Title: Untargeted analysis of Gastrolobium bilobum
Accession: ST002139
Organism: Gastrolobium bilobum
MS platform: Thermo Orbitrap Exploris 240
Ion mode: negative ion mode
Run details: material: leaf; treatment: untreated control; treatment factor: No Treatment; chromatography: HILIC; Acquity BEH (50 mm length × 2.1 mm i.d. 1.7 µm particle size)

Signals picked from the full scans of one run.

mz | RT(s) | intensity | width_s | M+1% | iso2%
163.9858 | 113 | 8.3e4 | 3 | - | -
472.8336 | 113 | 6.6e4 | 3 | - | -
71.0139 | 113 | 5.8e4 | 2 | - | -
88.0040 | 113 | 5.3e4 | 2 | - | -
212.8819 | 113 | 4.8e4 | 1 | - | -
142.9987 | 113 | 4.8e4 | 2 | - | -
258.9159 | 113 | 3.6e5 | 8 | - | -
68.9957 | 113 | 3.0e5 | 2 | - | -
332.9219 | 113 | 2.7e5 | 9 | - | -
219.0147 | 113 | 1.8e5 | 3 | - | -
142.8966 | 113 | 1.4e5 | 1 | - | -
144.8944 | 113 | 8.5e4 | 1 | - | -
175.0613 | 113 | 8.4e4 | 1 | - | -
104.9539 | 113 | 8.1e4 | 11 | - | -
143.0350 | 113 | 7.2e4 | 2 | - | -
336.8590 | 113 | 6.8e4 | 1 | - | -
145.0143 | 113 | 6.3e4 | 2 | - | -
416.8834 | 113 | 5.0e4 | 4 | - | -
191.0197 | 114 | 3.6e5 | 1 | - | -
98.9068 | 114 | 3.0e5 | 1 | - | -
173.0091 | 114 | 1.6e5 | 2 | - | -
229.9372 | 114 | 1.1e5 | 2 | - | -
265.1195 | 114 | 1.0e5 | 1 | - | -
100.9051 | 114 | 9.3e4 | 1 | - | -
242.9435 | 114 | 6.7e4 | 4 | - | -
203.0561 | 114 | 5.2e4 | 1 | - | -
193.0718 | 114 | 5.3e5 | 1 | 9 | -
80.9748 | 114 | 4.1e5 | 9 | - | -
133.0506 | 114 | 3.3e5 | 1 | - | -
299.0774 | 114 | 2.9e5 | 1 | - | -
299.9191 | 114 | 2.4e5 | 2 | - | -
491.1409 | 114 | 2.3e5 | 1 | - | -
87.0087 | 114 | 1.4e5 | 2 | - | -
129.9364 | 114 | 1.2e5 | 2 | - | -
99.0088 | 114 | 1.1e5 | 1 | - | -
349.9947 | 114 | 1.1e5 | 1 | - | -
191.0560 | 114 | 1.1e5 | 2 | - | -
283.1035 | 114 | 1.0e5 | 1 | - | -
188.0565 | 114 | 9.7e4 | 1 | - | -
275.9942 | 114 | 9.3e4 | 1 | - | -
145.0507 | 114 | 8.4e4 | 2 | - | -
205.0354 | 114 | 6.9e4 | 1 | - | -
367.0649 | 114 | 6.7e4 | 1 | - | -
256.0674 | 114 | 6.0e4 | 2 | - | -
392.8954 | 114 | 5.3e4 | 4 | - | -
310.9309 | 114 | 4.7e4 | 4 | - | -
173.0819 | 114 | 4.3e5 | 1 | - | -
129.9758 | 114 | 3.4e5 | 6 | - | -
113.9889 | 114 | 3.3e5 | 5 | - | -
225.0616 | 114 | 3.3e5 | 2 | - | -
187.9418 | 114 | 2.4e5 | 2 | - | -
75.0087 | 114 | 2.2e5 | 14 | - | -
129.0193 | 114 | 1.8e5 | 1 | - | -
244.9854 | 114 | 1.5e5 | 5 | - | -
131.0714 | 114 | 1.2e5 | 1 | - | -
180.0667 | 114 | 1.1e5 | 1 | - | -
144.9919 | 114 | 8.8e4 | 2 | - | -
227.0566 | 114 | 8.8e4 | 1 | - | -
117.0194 | 114 | 8.3e4 | 1 | - | -
147.0299 | 114 | 7.8e4 | 1 | - | -
237.0253 | 114 | 7.6e4 | 2 | - | -
375.0286 | 114 | 7.0e4 | 1 | - | -
278.9303 | 114 | 7.0e4 | 2 | - | -
307.0415 | 114 | 5.9e4 | 1 | - | -
400.0030 | 114 | 5.0e4 | 1 | - | -
118.9926 | 114 | 4.5e5 | 9 | - | -
160.0615 | 114 | 4.2e5 | 1 | - | -
119.0350 | 114 | 3.7e5 | 2 | - | -
201.1245 | 114 | 2.7e5 | 1 | - | -
318.9798 | 114 | 2.2e5 | 2 | - | -
316.0416 | 114 | 2.2e5 | 1 | - | -
245.0780 | 114 | 1.3e5 | 1 | - | -
168.9894 | 114 | 1.1e5 | 9 | - | -
126.9050 | 114 | 1.0e5 | 3 | - | -
285.9086 | 114 | 8.1e4 | 3 | - | -
332.0154 | 114 | 7.8e4 | 1 | - | -
157.0118 | 114 | 7.1e4 | 2 | - | -
201.0380 | 114 | 4.8e4 | 2 | - | -
250.9648 | 114 | 4.8e4 | 4 | - | -
220.0827 | 114 | 5.1e5 | 2 | 12 | -
248.0540 | 114 | 3.7e5 | 1 | - | -
222.0983 | 114 | 2.5e5 | 1 | - | -
307.0648 | 114 | 1.2e5 | 2 | - | -
452.0164 | 114 | 1.2e5 | 1 | - | -
384.0292 | 114 | 1.1e5 | 1 | - | -
234.8323 | 114 | 1.0e5 | 7 | - | -
57.9757 | 114 | 7.5e4 | 12 | - | -
325.9969 | 114 | 6.2e4 | 1 | - | -
204.0856 | 114 | 5.9e4 | 3 | - | -
195.0510 | 114 | 5.2e4 | 1 | - | -
209.0666 | 114 | 3.8e5 | 1 | - | -
268.1039 | 114 | 1.3e5 | 1 | - | -
313.1141 | 114 | 1.3e5 | 1 | - | -
346.1256 | 114 | 8.7e4 | 1 | - | -
84.9907 | 114 | 8.2e4 | 1 | - | -
188.8877 | 114 | 5.8e4 | 3 | - | -
598.8531 | 114 | 5.6e4 | 2 | - | -
468.8966 | 114 | 1.7e5 | 5 | - | -
230.9698 | 114 | 1.2e5 | 1 | - | -
536.8843 | 114 | 1.1e5 | 4 | - | -
318.9523 | 114 | 6.8e4 | 3 | - | -
187.8888 | 114 | 6.1e4 | 2 | - | -
236.8305 | 114 | 6.1e4 | 13 | - | -
604.8714 | 114 | 5.0e4 | 3 | - | -
125.9000 | 115 | 5.0e4 | 8 | - | -
588.8976 | 115 | 5.9e5 | 3 | - | -
758.8663 | 115 | 1.9e5 | 1 | - | -
698.8657 | 115 | 5.2e4 | 1 | - | -
724.8724 | 115 | 2.5e5 | 1 | - | -
690.8790 | 115 | 1.8e5 | 1 | - | -
759.3671 | 115 | 7.4e4 | 1 | - | -
826.8543 | 115 | 6.3e4 | 1 | - | -
50.3251 | 115 | 5.5e4 | 1 | - | -
691.3804 | 115 | 5.1e4 | 1 | - | -
656.8850 | 115 | 3.9e5 | 2 | 10 | -
622.8913 | 115 | 1.3e5 | 1 | - | -
792.8596 | 115 | 1.2e5 | 1 | - | -
317.9513 | 115 | 1.2e5 | 4 | - | -
589.9013 | 115 | 7.1e4 | 2 | - | -
664.8726 | 115 | 6.0e4 | 1 | - | -
725.3738 | 115 | 5.8e4 | 1 | - | -
334.0756 | 115 | 1.5e5 | 2 | - | -
774.4068 | 116 | 5.4e4 | 1 | - | -
101.0244 | 116 | 1.6e5 | 2 | - | -
329.0880 | 116 | 1.0e5 | 2 | - | -
93.0079 | 116 | 4.6e5 | 1 | - | -
161.0455 | 116 | 1.8e5 | 2 | - | -
187.1088 | 116 | 9.4e4 | 2 | - | -
66.0098 | 116 | 8.8e4 | 3 | - | -
255.0721 | 116 | 7.3e4 | 2 | - | -
740.4137 | 116 | 6.9e4 | 2 | - | -
80.0016 | 116 | 6.4e4 | 2 | - | -
146.0459 | 116 | 5.8e4 | 2 | - | -
504.9365 | 116 | 5.6e4 | 2 | - | -
128.0353 | 116 | 1.4e5 | 2 | - | -
114.9899 | 116 | 1.1e5 | 4 | - | -
436.9491 | 116 | 6.3e4 | 2 | - | -
231.0481 | 116 | 5.6e4 | 1 | - | -
368.9617 | 116 | 5.3e4 | 2 | - | -
240.0806 | 116 | 5.4e5 | 2 | - | -
227.0773 | 116 | 4.4e5 | 2 | - | -
371.1196 | 116 | 1.6e5 | 2 | - | -
275.0385 | 116 | 1.2e5 | 1 | - | -
325.1141 | 116 | 9.7e4 | 1 | - | -
196.0227 | 116 | 8.5e4 | 2 | - | -
297.1193 | 116 | 7.6e4 | 1 | - | -
143.0350 | 116 | 7.1e4 | 2 | - | -
226.0651 | 116 | 6.1e4 | 2 | - | -
808.3998 | 116 | 5.1e4 | 1 | - | -
163.0612 | 116 | 3.7e5 | 2 | - | -
343.1246 | 116 | 2.2e5 | 1 | 15 | -
175.0248 | 116 | 1.6e5 | 1 | - | -
131.0350 | 116 | 1.1e5 | 2 | - | -
231.1351 | 116 | 5.7e4 | 2 | - | -
280.1403 | 116 | 5.1e4 | 2 | - | -
97.0119 | 116 | 8.5e4 | 2 | - | -
299.0983 | 116 | 6.9e4 | 2 | - | -
227.0545 | 116 | 6.4e4 | 4 | - | -
173.0455 | 116 | 5.6e4 | 1 | - | -
232.9868 | 117 | 6.8e4 | 2 | - | -
144.0666 | 117 | 7.4e4 | 3 | - | -
300.9742 | 117 | 6.9e4 | 2 | - | -
173.9262 | 117 | 2.5e5 | 3 | - | -
217.1194 | 117 | 1.0e5 | 1 | - | -
293.0491 | 117 | 9.4e4 | 2 | - | -
307.0646 | 117 | 7.3e4 | 2 | - | -
292.9970 | 117 | 4.8e4 | 1 | - | -
229.0483 | 117 | 9.2e4 | 2 | - | -
98.9068 | 117 | 1.2e5 | 2 | - | -
100.9050 | 117 | 4.9e4 | 2 | - | -
142.8966 | 117 | 5.1e4 | 2 | - | -
346.9784 | 118 | 5.1e4 | 3 | - | -
329.1089 | 118 | 1.5e5 | 1 | - | -
155.8742 | 118 | 1.5e5 | 2 | - | -
182.9992 | 118 | 6.3e4 | 2 | - | -
326.9034 | 118 | 2.4e5 | 4 | - | -
343.1245 | 118 | 1.8e5 | 1 | - | -
157.8720 | 118 | 9.3e4 | 2 | - | -
411.1119 | 118 | 6.2e4 | 1 | - | -
598.8533 | 118 | 4.8e4 | 1 | - | -
136.8631 | 118 | 5.6e5 | 2 | - | -
394.8908 | 118 | 3.9e5 | 2 | - | -
138.8601 | 118 | 9.8e4 | 2 | - | -
374.9066 | 118 | 5.1e4 | 4 | - | -
224.8034 | 118 | 8.5e4 | 1 | - | -
226.8012 | 118 | 6.4e4 | 2 | - | -
93.0079 | 118 | 5.2e5 | 3 | - | -
278.0993 | 118 | 1.1e5 | 1 | - | -
455.1017 | 119 | 1.0e5 | 1 | - | -
387.1146 | 119 | 5.9e5 | 1 | 14 | -
337.0778 | 119 | 1.5e5 | 1 | - | -
377.0858 | 119 | 7.6e4 | 1 | - | -
238.9317 | 119 | 6.7e4 | 5 | - | -
404.1048 | 119 | 6.4e4 | 1 | - | -
166.9936 | 119 | 6.3e4 | 5 | - | -
102.9568 | 119 | 6.1e4 | 3 | - | -
171.0299 | 119 | 5.4e4 | 2 | - | -
211.0823 | 119 | 1.4e5 | 1 | - | -
189.0404 | 119 | 8.3e4 | 2 | - | -
226.9964 | 119 | 7.0e4 | 1 | - | -
